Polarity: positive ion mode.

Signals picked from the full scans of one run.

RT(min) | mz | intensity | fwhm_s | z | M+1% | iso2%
0.70 | 110.002 | 1.0e3 | 3 | - | - | -
0.70 | 223.995 | 4.9e2 | 4 | - | - | -
0.70 | 182.968 | 4.2e2 | 5 | - | - | -
0.70 | 213.922 | 3.6e2 | 4 | - | - | -
0.70 | 111.013 | 3.5e2 | 4 | - | - | -
0.70 | 640.894 | 2.4e2 | 3 | - | - | -
0.70 | 638.896 | 2.1e2 | 3 | - | - | -
0.70 | 128.024 | 2.1e2 | 4 | - | - | -
0.70 | 639.897 | 2.1e2 | 3 | - | - | -
0.70 | 413.895 | 2.1e2 | 3 | - | - | -
0.70 | 114.991 | 1.9e2 | 4 | - | - | -
0.70 | 382.935 | 1.8e2 | 4 | - | - | -
0.70 | 224.998 | 1.7e2 | 4 | - | - | -
0.70 | 151.042 | 1.4e2 | 5 | - | - | -
0.70 | 184.967 | 1.4e2 | 4 | - | - | -
0.70 | 202.979 | 1.2e2 | 5 | - | - | -
0.70 | 201.983 | 1.2e2 | 3 | - | - | -
0.70 | 214.923 | 1.0e2 | 4 | - | - | -
0.71 | 140.966 | 3.4e2 | 5 | - | - | -
0.71 | 254.950 | 3.2e2 | 4 | - | - | -
0.71 | 231.935 | 1.6e2 | 3 | - | - | -
0.71 | 112.968 | 1.3e2 | 4 | - | - | -
0.72 | 112.010 | 3.1e2 | 4 | - | - | -
0.77 | 526.764 | 3.8e2 | 4 | - | - | -
0.77 | 794.630 | 2.9e2 | 3 | - | - | -
0.77 | 442.807 | 2.7e2 | 3 | - | - | -
0.77 | 1048.524 | 2.3e2 | 3 | - | - | -
0.77 | 528.766 | 1.8e2 | 3 | - | - | -
0.77 | 1216.460 | 1.3e2 | 3 | - | - | -
0.78 | 274.882 | 2.6e2 | 4 | - | - | -
0.78 | 712.667 | 2.0e2 | 3 | - | - | -
0.78 | 294.854 | 1.6e2 | 3 | - | - | -
0.78 | 1130.483 | 1.4e2 | 3 | - | - | -
0.78 | 1050.521 | 1.4e2 | 3 | - | - | -
0.78 | 1214.435 | 1.2e2 | 3 | - | - | -
0.78 | 1300.403 | 1.2e2 | 2 | - | - | -
0.79 | 290.850 | 4.2e3 | 3 | - | - | -
0.79 | 206.885 | 2.4e3 | 2 | - | - | -
0.79 | 542.738 | 1.9e3 | 4 | - | - | -
0.79 | 292.853 | 1.4e3 | 3 | - | - | -
0.79 | 458.776 | 1.4e3 | 3 | 1 | 7 | 51
0.79 | 544.738 | 9.6e2 | 3 | - | - | -
0.79 | 208.892 | 7.9e2 | 4 | - | - | -
0.79 | 800.591 | 2.9e2 | 3 | - | - | -
0.79 | 374.819 | 2.8e2 | 3 | - | - | -
0.79 | 878.597 | 2.7e2 | 3 | - | - | -
0.79 | 964.560 | 2.3e2 | 3 | - | - | -
0.79 | 962.562 | 2.3e2 | 3 | - | - | -
0.79 | 543.751 | 1.6e2 | 3 | - | - | -
0.79 | 966.545 | 1.4e2 | 3 | - | - | -
0.79 | 122.925 | 1.3e3 | 3 | - | - | -
0.79 | 716.623 | 3.8e2 | 2 | - | - | -
0.79 | 124.927 | 2.8e2 | 4 | - | - | -
0.79 | 462.777 | 1.7e2 | 3 | - | - | -
0.81 | 212.856 | 4.9e2 | 3 | - | - | -
0.82 | 222.035 | 2.0e2 | 2 | - | - | -
0.82 | 105.114 | 1.1e2 | 2 | - | - | -
0.83 | 310.833 | 1.8e2 | 3 | - | - | -
0.83 | 184.080 | 1.1e2 | 3 | - | - | -
0.84 | 104.106 | 5.3e2 | 4 | - | - | -
0.84 | 147.081 | 3.2e2 | 4 | - | - | -
0.85 | 130.051 | 5.5e2 | 4 | 1 | 10 | -
0.85 | 148.063 | 7.3e2 | 3 | - | - | -
0.85 | 102.058 | 1.5e2 | 3 | - | - | -
0.85 | 104.069 | 1.0e2 | 3 | - | - | -
0.86 | 215.025 | 1.3e2 | 4 | - | - | -
0.88 | 219.036 | 1.3e2 | 3 | - | - | -
0.89 | 455.124 | 4.3e2 | 3 | - | - | -
0.90 | 138.057 | 4.8e2 | 2 | - | - | -
0.91 | 293.071 | 6.9e2 | 3 | - | - | -
0.92 | 116.071 | 4.5e2 | 2 | - | - | -
0.93 | 490.186 | 2.9e2 | 4 | - | - | -
0.93 | 148.067 | 2.9e2 | 6 | - | - | -
0.94 | 382.089 | 9.4e2 | 5 | - | - | -
0.94 | 383.086 | 7.3e2 | 5 | - | - | -
0.94 | 335.070 | 4.7e2 | 3 | - | - | -
0.94 | 343.131 | 4.2e2 | 3 | - | - | -
0.94 | 127.043 | 3.6e2 | 3 | - | - | -
0.94 | 365.111 | 2.8e2 | 4 | - | - | -
0.94 | 145.055 | 2.5e2 | 3 | - | - | -
0.94 | 738.167 | 1.6e2 | 5 | - | - | -
0.94 | 163.067 | 1.6e2 | 3 | - | - | -
0.94 | 326.125 | 1.3e2 | 2 | - | - | -
0.95 | 348.076 | 8.2e2 | 2 | - | - | -
0.95 | 276.125 | 5.1e2 | 4 | - | - | -
0.95 | 1065.339 | 2.0e2 | 3 | 1 | 41 | -
0.95 | 712.217 | 1.1e2 | 3 | - | - | -
0.96 | 723.209 | 5.0e2 | 4 | 1 | 27 | -
0.96 | 263.024 | 4.2e2 | 5 | - | - | -
0.96 | 739.169 | 1.3e2 | 4 | - | - | -
0.96 | 576.104 | 1.2e2 | 3 | - | - | -
0.96 | 558.094 | 1.1e2 | 3 | - | - | -
0.96 | 381.070 | 3.8e3 | 5 | - | - | -
0.96 | 396.043 | 1.3e2 | 5 | 1 | 37 | -
0.98 | 517.014 | 1.3e2 | 5 | - | - | -
1.01 | 118.088 | 1.1e2 | 4 | - | - | -
1.28 | 118.090 | 1.2e2 | 2 | - | - | -
1.29 | 484.120 | 1.5e2 | 3 | - | - | -
1.30 | 348.073 | 8.7e2 | 3 | - | - | -
1.41 | 150.063 | 1.5e2 | 5 | - | - | -
1.47 | 449.979 | 1.1e2 | 3 | - | - | -
1.48 | 169.021 | 2.3e2 | 3 | - | - | -
1.48 | 242.997 | 1.7e2 | 4 | - | - | -
1.49 | 337.097 | 2.8e2 | 2 | 2 | 37 | -
1.50 | 393.989 | 3.9e2 | 4 | 1 | 16 | -
1.50 | 437.981 | 2.8e2 | 3 | - | - | -
1.50 | 129.022 | 2.7e2 | 4 | - | - | -
1.50 | 139.006 | 2.4e2 | 4 | - | - | -
1.66 | 165.059 | 3.2e2 | 7 | - | - | -
1.66 | 123.047 | 3.2e2 | 7 | - | - | -
1.83 | 113.039 | 1.0e2 | 4 | - | - | -
1.87 | 182.084 | 5.7e2 | 3 | - | - | -
1.87 | 136.079 | 2.3e2 | 3 | 1 | 13 | -
1.88 | 307.087 | 3.0e2 | 4 | - | - | -
1.88 | 613.170 | 2.2e2 | 2 | - | - | -
1.88 | 484.120 | 1.1e2 | 2 | - | - | -
1.89 | 101.025 | 1.4e2 | 4 | - | - | -
1.95 | 132.104 | 3.8e2 | 3 | - | - | -
1.95 | 348.080 | 2.8e2 | 3 | - | - | -
1.97 | 136.065 | 3.4e2 | 3 | - | - | -
2.04 | 132.103 | 5.9e2 | 3 | - | - | -
2.05 | 152.062 | 1.3e2 | 2 | - | - | -
2.54 | 167.097 | 1.2e2 | 3 | - | - | -
2.55 | 121.089 | 1.1e2 | 3 | - | - | -
2.71 | 220.124 | 3.7e2 | 3 | - | - | -
2.73 | 158.968 | 1.0e2 | 42 | - | - | -
2.85 | 219.054 | 1.4e2 | 3 | - | - | -
2.92 | 474.179 | 3.2e2 | 3 | - | - | -
3.20 | 205.103 | 1.5e2 | 3 | - | - | -
3.53 | 158.968 | 1.0e2 | 8 | - | - | -
3.60 | 581.153 | 2.7e3 | 3 | 1 | 30 | 8
3.67 | 158.965 | 1.0e2 | 9 | - | - | -
3.78 | 595.173 | 2.4e2 | 2 | - | - | -
3.80 | 583.167 | 2.3e2 | 4 | - | - | -
3.85 | 408.187 | 9.8e1 | 3 | - | - | -
3.86 | 581.153 | 3.0e3 | 3 | 1 | 28 | 7
3.88 | 565.158 | 3.1e3 | 3 | 1 | 29 | -
3.89 | 547.158 | 1.0e2 | 3 | - | - | -
3.92 | 612.171 | 3.5e3 | 3 | 1 | 23 | -
3.92 | 610.164 | 3.7e2 | 3 | - | - | -
3.92 | 449.113 | 3.6e2 | 4 | 1 | 20 | -
3.92 | 643.162 | 1.9e2 | 4 | 1 | 35 | -
3.92 | 665.091 | 1.8e2 | 3 | - | - | -
3.92 | 1221.332 | 1.7e2 | 2 | - | - | -
3.92 | 633.146 | 1.4e2 | 4 | - | - | -
3.92 | 1275.240 | 1.4e2 | 4 | - | - | -
3.92 | 609.161 | 1.3e2 | 4 | - | - | -
3.97 | 757.237 | 1.2e2 | 3 | - | - | -
4.06 | 565.160 | 1.9e3 | 3 | 1 | 29 | 7
4.08 | 340.079 | 7.0e2 | 4 | - | - | -
4.08 | 438.000 | 1.4e2 | 3 | - | - | -
4.12 | 449.105 | 2.6e3 | 2 | - | - | -
4.12 | 450.118 | 6.6e2 | 3 | - | - | -
4.12 | 448.106 | 1.4e2 | 2 | - | - | -
4.16 | 565.156 | 3.7e3 | 3 | 1 | 29 | 8
4.16 | 547.145 | 1.4e2 | 4 | - | - | -
4.16 | 587.153 | 1.1e2 | 3 | - | - | -
4.23 | 236.189 | 3.7e2 | 3 | - | - | -
4.28 | 596.175 | 4.6e3 | 4 | 1 | 23 | 5
4.28 | 617.153 | 1.9e2 | 4 | - | - | -
4.29 | 433.117 | 6.5e2 | 3 | - | - | -
4.29 | 648.084 | 3.0e2 | 5 | - | - | -
4.29 | 649.095 | 2.5e2 | 4 | - | - | -
4.32 | 480.229 | 3.9e2 | 3 | - | - | -
4.39 | 757.211 | 3.6e3 | 3 | 1 | 35 | 10
4.40 | 565.166 | 1.7e2 | 5 | - | - | -
4.41 | 626.188 | 3.8e3 | 4 | 1 | 24 | 6
4.41 | 787.220 | 3.5e3 | 3 | 1 | 37 | 12
4.41 | 678.100 | 2.4e2 | 3 | - | - | -
4.42 | 463.127 | 2.5e2 | 3 | - | - | -
4.42 | 679.103 | 1.8e2 | 3 | - | - | -
4.44 | 480.231 | 2.9e2 | 3 | - | - | -
4.46 | 595.167 | 1.2e2 | 4 | - | - | -
4.52 | 683.154 | 4.1e2 | 3 | - | - | -
4.54 | 595.176 | 2.5e2 | 5 | 1 | 29 | 8
4.55 | 433.119 | 7.3e2 | 3 | - | - | -
4.62 | 347.173 | 1.6e2 | 3 | - | - | -
4.63 | 339.077 | 2.6e2 | 3 | - | - | -
4.65 | 503.197 | 4.4e2 | 2 | - | - | -
4.65 | 757.212 | 2.1e2 | 3 | - | - | -
4.65 | 669.177 | 1.5e2 | 3 | - | - | -
4.65 | 311.134 | 1.4e2 | 3 | - | - | -
4.71 | 463.127 | 6.7e2 | 3 | - | - | -
4.73 | 449.110 | 1.3e3 | 2 | - | - | -
4.75 | 479.120 | 2.0e2 | 3 | - | - | -
4.85 | 801.238 | 5.3e3 | 3 | 1 | 37 | 12
4.85 | 741.214 | 4.4e3 | 4 | 1 | 37 | 10
4.85 | 493.133 | 2.0e2 | 5 | - | - | -
4.85 | 804.228 | 1.6e2 | 3 | - | - | -
4.86 | 331.087 | 2.9e2 | 3 | - | - | -
4.87 | 772.228 | 3.8e3 | 4 | 1 | 25 | 6
4.87 | 793.207 | 1.4e2 | 3 | - | - | -
4.88 | 824.143 | 1.5e2 | 3 | - | - | -
4.88 | 794.187 | 1.0e2 | 3 | - | - | -
4.90 | 655.200 | 2.0e2 | 4 | - | - | -
4.97 | 579.181 | 1.4e2 | 3 | - | - | -
5.00 | 158.967 | 1.3e2 | 44 | - | - | -
5.03 | 639.199 | 1.5e3 | 3 | 1 | 30 | -
5.06 | 609.191 | 4.2e2 | 3 | - | - | -
5.09 | 577.159 | 1.5e2 | 4 | 1 | 21 | -
